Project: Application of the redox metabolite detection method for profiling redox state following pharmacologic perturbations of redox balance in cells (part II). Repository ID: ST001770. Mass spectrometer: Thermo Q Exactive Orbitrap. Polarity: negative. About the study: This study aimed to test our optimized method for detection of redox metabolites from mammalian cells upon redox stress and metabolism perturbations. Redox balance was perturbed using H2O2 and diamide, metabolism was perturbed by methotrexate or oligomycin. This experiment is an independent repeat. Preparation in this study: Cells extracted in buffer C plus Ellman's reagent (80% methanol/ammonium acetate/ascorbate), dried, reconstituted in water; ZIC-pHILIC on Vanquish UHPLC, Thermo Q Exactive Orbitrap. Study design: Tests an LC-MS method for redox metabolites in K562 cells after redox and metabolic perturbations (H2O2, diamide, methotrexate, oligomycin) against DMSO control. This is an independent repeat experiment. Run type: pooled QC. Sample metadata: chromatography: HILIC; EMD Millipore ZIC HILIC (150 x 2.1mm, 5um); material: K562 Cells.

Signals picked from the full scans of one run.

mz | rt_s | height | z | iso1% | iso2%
624.885 | 724 | 5.9e4 | - | - | -
539.985 | 724 | 5.7e4 | - | - | -
580.930 | 725 | 1.7e5 | 1 | 14 | -
111.009 | 726 | 9.5e5 | - | - | -
290.968 | 726 | 7.2e5 | - | - | -
176.917 | 726 | 4.2e5 | - | - | -
415.956 | 726 | 3.4e5 | - | - | -
98.964 | 726 | 2.9e5 | - | - | -
97.960 | 726 | 2.4e5 | - | - | -
218.905 | 726 | 1.6e5 | - | - | -
174.938 | 726 | 1.4e5 | - | - | -
722.865 | 726 | 1.3e5 | - | - | -
716.848 | 726 | 9.3e4 | - | - | -
603.900 | 726 | 8.5e4 | - | - | -
232.884 | 726 | 7.0e4 | - | - | -
149.097 | 726 | 6.9e4 | - | - | -
136.940 | 726 | 6.2e4 | - | - | -
171.067 | 726 | 6.1e4 | - | - | -
239.140 | 726 | 6.1e4 | - | - | -
300.946 | 726 | 5.8e4 | - | - | -
308.048 | 726 | 5.8e4 | - | - | -
388.936 | 728 | 2.5e5 | - | - | -
118.942 | 729 | 4.7e5 | - | - | -
195.927 | 729 | 4.5e5 | - | - | -
85.030 | 729 | 4.5e5 | - | - | -
336.859 | 729 | 3.7e5 | - | - | -
330.843 | 729 | 1.9e5 | - | - | -
152.918 | 729 | 1.5e5 | - | - | -
700.881 | 729 | 1.5e5 | - | - | -
194.920 | 729 | 1.4e5 | - | - | -
314.877 | 729 | 1.3e5 | - | - | -
456.809 | 729 | 1.1e5 | - | - | -
74.991 | 729 | 1.1e5 | - | - | -
100.041 | 729 | 9.7e4 | - | - | -
205.160 | 729 | 9.6e4 | - | - | -
314.865 | 729 | 9.5e4 | - | - | -
91.022 | 731 | 1.0e6 | - | - | -
436.957 | 731 | 5.5e5 | 1 | 8 | -
80.965 | 731 | 2.7e5 | - | - | -
556.908 | 731 | 1.9e5 | - | - | -
676.860 | 731 | 8.3e4 | - | - | -
158.127 | 731 | 6.9e4 | - | - | -
231.000 | 731 | 6.8e4 | - | - | -
124.040 | 731 | 6.8e4 | - | - | -
196.985 | 731 | 5.7e4 | - | - | -
94.981 | 733 | 9.7e5 | - | - | -
168.991 | 733 | 2.6e5 | - | - | -
186.005 | 733 | 2.5e5 | - | - | -
259.023 | 733 | 1.9e5 | 1 | 15 | -
185.112 | 733 | 1.1e5 | - | - | -
391.034 | 733 | 8.9e4 | - | - | -
371.067 | 733 | 7.5e4 | 1 | 27 | -
164.072 | 733 | 6.2e4 | - | - | -
288.987 | 734 | 7.5e5 | 1 | 8 | 5
458.938 | 734 | 2.6e5 | 1 | 13 | -
87.009 | 735 | 3.6e5 | - | - | -
310.970 | 735 | 2.4e5 | - | - | -
191.010 | 735 | 2.0e5 | - | - | -
212.989 | 735 | 1.9e5 | - | - | -
191.028 | 735 | 1.8e5 | - | - | -
142.015 | 735 | 1.2e5 | - | - | -
137.025 | 735 | 6.9e4 | - | - | -
480.920 | 735 | 6.6e4 | - | - | -
579.947 | 736 | 8.1e4 | - | - | -
463.005 | 736 | 6.5e4 | - | - | -
154.015 | 737 | 1.0e6 | - | - | -
216.981 | 737 | 1.0e6 | 1 | 7 | -
124.017 | 737 | 3.0e5 | - | - | -
198.004 | 737 | 2.0e5 | - | - | -
125.025 | 737 | 1.6e5 | - | - | -
216.919 | 737 | 1.6e5 | - | - | -
123.009 | 737 | 9.1e4 | - | - | -
213.002 | 737 | 8.9e4 | - | - | -
678.990 | 737 | 8.7e4 | 1 | 20 | -
151.040 | 737 | 8.3e4 | - | - | -
414.972 | 737 | 7.1e4 | - | - | -
700.971 | 737 | 6.9e4 | - | - | -
294.994 | 739 | 1.0e5 | - | - | -
251.470 | 740 | 5.7e5 | 2 | 19 | -
503.945 | 740 | 3.3e5 | - | - | -
207.015 | 740 | 1.3e5 | - | - | -
94.993 | 740 | 8.8e4 | - | - | -
406.993 | 740 | 8.0e4 | 1 | 20 | -
252.469 | 740 | 8.0e4 | - | - | -
205.035 | 740 | 7.1e4 | - | - | -
95.980 | 740 | 6.7e4 | - | - | -
821.978 | 740 | 6.4e4 | - | - | -
604.071 | 741 | 5.8e5 | 1 | 18 | -
462.067 | 741 | 6.8e4 | - | - | -
521.958 | 741 | 6.2e4 | - | - | -
121.030 | 742 | 7.9e5 | - | - | -
360.971 | 742 | 4.1e5 | - | - | -
163.025 | 742 | 1.0e5 | - | - | -
301.532 | 742 | 7.1e4 | - | - | -
338.006 | 742 | 6.1e4 | - | - | -
503.961 | 743 | 1.5e5 | - | - | -
94.981 | 744 | 1.0e6 | - | - | -
402.012 | 744 | 3.6e5 | 1 | 11 | -
230.530 | 744 | 7.7e4 | - | - | -
602.922 | 744 | 7.4e4 | - | - | -
493.454 | 744 | 6.0e4 | - | - | -
505.947 | 744 | 6.0e4 | - | - | -
601.937 | 745 | 1.2e5 | - | - | -
537.935 | 746 | 9.9e4 | 1 | 19 | -
337.042 | 746 | 5.7e4 | - | - | -
131.083 | 748 | 3.2e5 | - | - | -
191.030 | 748 | 1.8e5 | - | - | -
402.047 | 748 | 9.5e4 | - | - | -
224.916 | 748 | 6.0e4 | - | - | -
304.079 | 749 | 1.8e5 | 1 | 18 | -
369.000 | 750 | 3.5e5 | - | - | -
235.122 | 750 | 1.3e5 | - | - | -
189.004 | 750 | 8.4e4 | - | - | -
624.906 | 750 | 6.0e4 | - | - | -
71.014 | 753 | 1.2e5 | - | - | -
118.952 | 753 | 9.9e4 | - | - | -
154.062 | 753 | 8.6e4 | - | - | -
174.947 | 753 | 6.7e4 | - | - | -
91.022 | 755 | 9.7e5 | - | - | -
115.077 | 755 | 3.8e5 | - | - | -
216.929 | 755 | 2.1e5 | - | - | -
244.998 | 755 | 2.0e5 | - | - | -
129.039 | 755 | 1.0e5 | - | - | -
122.968 | 755 | 8.8e4 | - | - | -
500.972 | 755 | 7.3e4 | - | - | -
461.904 | 755 | 7.1e4 | - | - | -
198.986 | 757 | 1.1e6 | - | - | -
136.994 | 757 | 2.9e5 | - | - | -
293.176 | 757 | 2.0e5 | - | - | -
458.949 | 757 | 1.6e5 | - | - | -
310.979 | 757 | 9.0e4 | - | - | -
314.906 | 757 | 8.1e4 | - | - | -
332.961 | 757 | 7.3e4 | - | - | -
411.997 | 757 | 6.6e4 | - | - | -
220.973 | 757 | 6.4e4 | - | - | -
197.973 | 759 | 1.0e6 | - | - | -
422.088 | 759 | 4.4e5 | 1 | 15 | -
434.928 | 759 | 1.1e5 | - | - | -
288.919 | 759 | 9.8e4 | - | - | -
250.145 | 759 | 7.6e4 | - | - | -
318.949 | 759 | 7.6e4 | - | - | -
444.071 | 759 | 6.8e4 | - | - | -
257.981 | 759 | 6.8e4 | - | - | -
197.911 | 761 | 5.1e5 | - | - | -
73.030 | 761 | 3.3e5 | - | - | -
259.961 | 761 | 3.1e5 | - | - | -
167.989 | 761 | 2.4e5 | - | - | -
286.920 | 761 | 1.8e5 | - | - | -
264.161 | 761 | 1.5e5 | - | - | -
235.171 | 761 | 1.1e5 | - | - | -
275.964 | 761 | 1.1e5 | - | - | -
464.992 | 761 | 1.0e5 | - | - | -
505.945 | 761 | 8.1e4 | - | - | -
538.922 | 762 | 2.2e5 | - | - | -
107.991 | 763 | 9.9e5 | - | - | -
108.000 | 763 | 8.2e5 | - | - | -
135.986 | 763 | 7.6e5 | - | - | -
136.994 | 763 | 5.9e5 | - | - | -
108.992 | 763 | 5.1e5 | - | - | -
639.942 | 763 | 2.1e5 | - | - | -
227.202 | 763 | 1.9e5 | 1 | 2 | -
420.958 | 763 | 1.8e5 | 1 | 6 | -
317.937 | 763 | 1.5e5 | - | - | -
396.001 | 763 | 1.1e5 | - | - | -
371.067 | 763 | 1.0e5 | - | - | -
317.946 | 765 | 7.9e5 | - | - | -
198.002 | 766 | 8.9e5 | - | - | -
168.984 | 766 | 3.2e5 | - | - | -
138.986 | 766 | 2.8e5 | - | - | -
117.019 | 766 | 2.5e5 | - | - | -
415.923 | 766 | 1.8e5 | - | - | -
399.011 | 766 | 1.4e5 | - | - | -
223.028 | 766 | 1.3e5 | - | - | -
259.022 | 766 | 1.3e5 | - | - | -
257.966 | 766 | 1.3e5 | - | - | -
532.905 | 766 | 1.2e5 | - | - | -
281.969 | 766 | 1.1e5 | - | - | -
437.906 | 766 | 1.1e5 | - | - | -
652.866 | 766 | 1.1e5 | - | - | -
560.904 | 766 | 1.1e5 | - | - | -
539.924 | 766 | 9.8e4 | - | - | -
581.949 | 766 | 9.0e4 | - | - | -
197.914 | 768 | 6.0e5 | - | - | -
98.490 | 768 | 5.1e5 | - | - | -
460.901 | 768 | 5.0e5 | - | - | -
198.019 | 768 | 4.2e5 | - | - | -
419.967 | 768 | 2.2e5 | - | - | -
87.045 | 768 | 2.1e5 | - | - | -
233.155 | 768 | 2.1e5 | - | - | -
226.018 | 768 | 1.7e5 | - | - | -
440.945 | 769 | 1.5e5 | 1 | 9 | 6
392.048 | 769 | 9.3e4 | - | - | -
200.994 | 770 | 2.6e5 | - | - | -
459.906 | 770 | 1.9e5 | - | - | -
339.928 | 770 | 1.8e5 | - | - | -
395.969 | 770 | 1.3e5 | - | - | -
257.981 | 770 | 1.0e5 | - | - | -
557.866 | 770 | 9.1e4 | - | - | -
480.931 | 770 | 7.5e4 | - | - | -
169.992 | 772 | 6.7e5 | - | - | -
176.936 | 772 | 1.6e5 | - | - | -
253.944 | 772 | 1.6e5 | - | - | -
115.040 | 772 | 1.3e5 | - | - | -
239.060 | 772 | 1.2e5 | - | - | -
251.962 | 772 | 9.1e4 | - | - | -
293.937 | 772 | 8.9e4 | - | - | -
336.888 | 772 | 8.4e4 | - | - | -
661.925 | 772 | 8.2e4 | - | - | -
235.943 | 772 | 7.8e4 | - | - | -
456.910 | 772 | 6.9e4 | - | - | -
409.075 | 772 | 6.7e4 | - | - | -
325.934 | 772 | 6.5e4 | - | - | -
281.970 | 772 | 6.0e4 | - | - | -
212.003 | 774 | 1.6e5 | - | - | -
105.019 | 774 | 1.5e5 | - | - | -
283.265 | 774 | 1.4e5 | - | - | -
112.988 | 774 | 1.3e5 | - | - | -
399.011 | 774 | 1.1e5 | - | - | -
130.051 | 774 | 9.2e4 | - | - | -
362.994 | 774 | 7.3e4 | - | - | -
74.025 | 774 | 6.9e4 | - | - | -
241.145 | 774 | 6.6e4 | - | - | -
269.249 | 774 | 6.2e4 | - | - | -
458.903 | 776 | 9.3e5 | - | - | -
116.983 | 776 | 3.8e5 | - | - | -
337.042 | 776 | 1.7e5 | - | - | -
193.024 | 776 | 1.4e5 | - | - | -
84.009 | 776 | 1.3e5 | - | - | -
295.886 | 776 | 1.2e5 | - | - | -
182.010 | 776 | 1.1e5 | - | - | -
297.883 | 776 | 1.1e5 | - | - | -
333.911 | 776 | 1.0e5 | - | - | -
174.947 | 776 | 8.4e4 | - | - | -
223.029 | 776 | 8.3e4 | - | - | -
124.040 | 776 | 7.7e4 | - | - | -
250.145 | 776 | 7.5e4 | - | - | -
288.918 | 776 | 6.8e4 | - | - | -
462.897 | 776 | 5.8e4 | - | - | -
121.030 | 779 | 8.6e5 | - | - | -
256.237 | 779 | 6.4e4 | - | - | -
241.218 | 779 | 6.4e4 | - | - | -
503.982 | 779 | 6.0e4 | 1 | 31 | -
323.029 | 779 | 6.0e4 | - | - | -
601.011 | 780 | 4.0e5 | 1 | 18 | -
172.025 | 781 | 3.5e5 | - | - | -
80.965 | 781 | 2.8e5 | - | - | -
622.994 | 781 | 1.7e5 | 1 | 15 | -
113.025 | 781 | 1.3e5 | - | - | -
74.991 | 781 | 1.0e5 | - | - | -
396.961 | 781 | 7.3e4 | - | - | -
100.040 | 781 | 7.1e4 | - | - | -
116.072 | 781 | 7.1e4 | - | - | -
561.492 | 781 | 6.9e4 | 1 | 59 | -
402.996 | 782 | 1.6e5 | 1 | 19 | -
698.991 | 782 | 1.1e5 | - | - | -
125.025 | 783 | 2.9e5 | - | - | -
286.920 | 783 | 1.3e5 | - | - | -
92.022 | 783 | 6.5e4 | - | - | -
543.951 | 785 | 4.5e5 | 1 | 37 | -
565.935 | 785 | 8.3e4 | - | - | -
641.944 | 785 | 7.1e4 | - | - | -
271.473 | 786 | 1.5e5 | 2 | 30 | -
559.932 | 787 | 1.2e5 | 1 | 17 | -
442.018 | 789 | 1.7e5 | - | - | -
543.969 | 789 | 9.6e4 | - | - | -
361.042 | 790 | 4.4e5 | 1 | 12 | 4
226.030 | 790 | 2.4e5 | - | - | -
240.054 | 790 | 1.1e5 | - | - | -
386.034 | 790 | 1.0e5 | 1 | 16 | -
581.914 | 790 | 5.9e4 | - | - | -
96.970 | 792 | 1.1e6 | - | - | -
453.067 | 792 | 5.2e5 | 1 | 15 | -
194.947 | 792 | 1.1e5 | - | - | -
545.951 | 792 | 8.9e4 | - | - | -
356.027 | 792 | 7.7e4 | - | - | -
475.050 | 793 | 8.1e4 | 1 | 23 | -
260.893 | 794 | 7.7e4 | - | - | -
367.053 | 794 | 6.9e4 | - | - | -
216.929 | 796 | 1.8e5 | - | - | -
323.147 | 796 | 6.5e4 | - | - | -
121.030 | 798 | 9.1e5 | - | - | -
189.004 | 798 | 7.7e5 | 1 | 7 | -
158.944 | 798 | 1.6e5 | - | - | -
188.940 | 798 | 1.3e5 | - | - | -
118.952 | 798 | 1.3e5 | - | - | -
134.047 | 798 | 1.1e5 | - | - | -
152.927 | 798 | 1.0e5 | - | - | -
349.042 | 798 | 9.8e4 | - | - | -
220.900 | 798 | 8.3e4 | - | - | -
192.920 | 798 | 8.2e4 | - | - | -
258.892 | 798 | 5.8e4 | - | - | -
224.916 | 799 | 1.4e5 | - | - | -
153.067 | 801 | 1.9e5 | - | - | -
222.915 | 801 | 9.3e4 | - | - | -
177.092 | 801 | 8.2e4 | - | - | -
228.932 | 801 | 7.5e4 | - | - | -
168.082 | 803 | 1.2e5 | - | - | -
297.883 | 803 | 8.6e4 | - | - | -
94.981 | 805 | 9.9e5 | - | - | -
198.004 | 805 | 7.8e5 | 1 | 9 | -
128.035 | 807 | 1.0e6 | - | - | -
112.988 | 809 | 8.7e4 | - | - | -
198.918 | 809 | 7.1e4 | - | - | -
327.032 | 809 | 6.9e4 | - | - | -
223.088 | 810 | 6.6e4 | - | - | -
91.022 | 811 | 9.4e5 | - | - | -
89.025 | 811 | 4.5e5 | - | - | -
313.186 | 811 | 2.0e5 | 1 | 12 | -
71.014 | 811 | 1.3e5 | - | - | -
287.039 | 811 | 1.2e5 | - | - | -
281.022 | 811 | 6.6e4 | - | - | -
385.017 | 813 | 8.2e4 | - | - | -
143.108 | 814 | 5.3e5 | - | - | -
265.057 | 814 | 3.3e5 | 1 | 7 | -
187.966 | 814 | 1.4e5 | - | - | -
185.091 | 814 | 1.3e5 | - | - | -
219.067 | 814 | 9.1e4 | - | - | -
285.038 | 814 | 8.2e4 | - | - | -
153.113 | 814 | 6.3e4 | - | - | -
291.055 | 814 | 6.2e4 | - | - | -
111.009 | 816 | 4.9e5 | - | - | -
347.026 | 816 | 3.8e5 | - | - | -
133.014 | 816 | 1.7e5 | - | - | -
136.965 | 816 | 7.2e4 | - | - | -
229.959 | 818 | 2.5e5 | - | - | -
440.022 | 818 | 2.4e5 | 1 | 14 | -
159.528 | 818 | 1.8e5 | - | - | -
462.005 | 818 | 1.6e5 | 1 | 11 | -
483.986 | 818 | 1.1e5 | 1 | 12 | -
386.009 | 818 | 9.0e4 | - | - | -
174.041 | 818 | 6.7e4 | - | - | -
581.964 | 818 | 5.9e4 | - | - | -
477.969 | 818 | 5.8e4 | - | - | -
342.045 | 819 | 8.6e5 | 1 | 13 | 2
240.052 | 819 | 5.5e5 | 1 | 11 | -
364.027 | 819 | 2.1e5 | 1 | 16 | -
663.117 | 819 | 1.0e5 | 1 | 21 | -
216.052 | 820 | 2.4e5 | - | - | -
146.046 | 820 | 9.1e4 | - | - | -
358.010 | 820 | 7.1e4 | - | - | -
337.042 | 820 | 6.6e4 | - | - | -
320.043 | 820 | 5.8e4 | - | - | -
91.022 | 822 | 8.9e5 | - | - | -
166.023 | 822 | 2.2e5 | 1 | 11 | -
127.004 | 822 | 1.7e5 | - | - | -
122.033 | 822 | 1.1e5 | - | - | -
96.970 | 827 | 8.4e5 | - | - | -
122.968 | 827 | 1.6e5 | - | - | -
156.943 | 829 | 1.5e5 | - | - | -
222.915 | 829 | 7.3e4 | - | - | -
162.960 | 829 | 6.6e4 | - | - | -
94.981 | 831 | 9.9e5 | - | - | -
131.083 | 833 | 7.6e5 | - | - | -
264.952 | 833 | 1.2e5 | - | - | -
295.034 | 833 | 7.4e4 | - | - | -
391.041 | 833 | 7.4e4 | - | - | -
337.028 | 833 | 6.8e4 | - | - | -
315.046 | 834 | 1.3e5 | - | - | -
341.192 | 834 | 5.8e4 | - | - | -
235.079 | 835 | 2.3e5 | 1 | 10 | -
301.051 | 835 | 1.0e5 | - | - | -
231.948 | 835 | 6.4e4 | - | - | -
413.023 | 835 | 6.0e4 | - | - | -
516.967 | 837 | 7.0e4 | - | - | -
91.022 | 838 | 9.2e5 | 1 | 3 | -
489.158 | 838 | 1.3e5 | - | - | -
279.069 | 838 | 6.4e4 | - | - | -
565.154 | 839 | 6.3e4 | - | - | -
128.035 | 840 | 1.1e6 | - | - | -
176.028 | 840 | 3.2e5 | - | - | -
161.046 | 840 | 1.1e5 | - | - | -
151.040 | 840 | 7.7e4 | - | - | -
543.170 | 840 | 5.7e4 | - | - | -
467.176 | 841 | 1.7e5 | 1 | 16 | -
407.145 | 841 | 6.9e4 | - | - | -
663.273 | 841 | 5.9e4 | - | - | -
129.019 | 842 | 6.2e5 | 1 | 7 | -
143.108 | 842 | 5.2e5 | - | - | -
271.081 | 842 | 3.5e5 | 1 | 8 | 6
641.291 | 842 | 1.5e5 | 1 | 30 | -
384.193 | 842 | 1.1e5 | 1 | 11 | -
213.085 | 842 | 9.1e4 | - | - | -
143.072 | 842 | 6.9e4 | - | - | -
132.030 | 842 | 5.8e4 | - | - | -
94.981 | 844 | 9.7e5 | - | - | -
445.194 | 844 | 3.7e5 | - | - | -
565.294 | 844 | 3.6e5 | - | - | -
235.122 | 844 | 2.7e5 | - | - | -
154.062 | 844 | 2.6e5 | - | - | -
114.056 | 844 | 1.6e5 | - | - | -
421.227 | 844 | 9.9e4 | 1 | 26 | -
205.160 | 844 | 9.1e4 | - | - | -
112.988 | 844 | 8.9e4 | - | - | -
815.403 | 844 | 8.8e4 | - | - | -
195.051 | 844 | 8.7e4 | - | - | -
190.036 | 844 | 7.2e4 | - | - | -
581.258 | 844 | 7.1e4 | 1 | 48 | -
238.128 | 844 | 7.1e4 | - | - | -
177.029 | 844 | 6.5e4 | - | - | -
163.025 | 844 | 6.2e4 | - | - | -
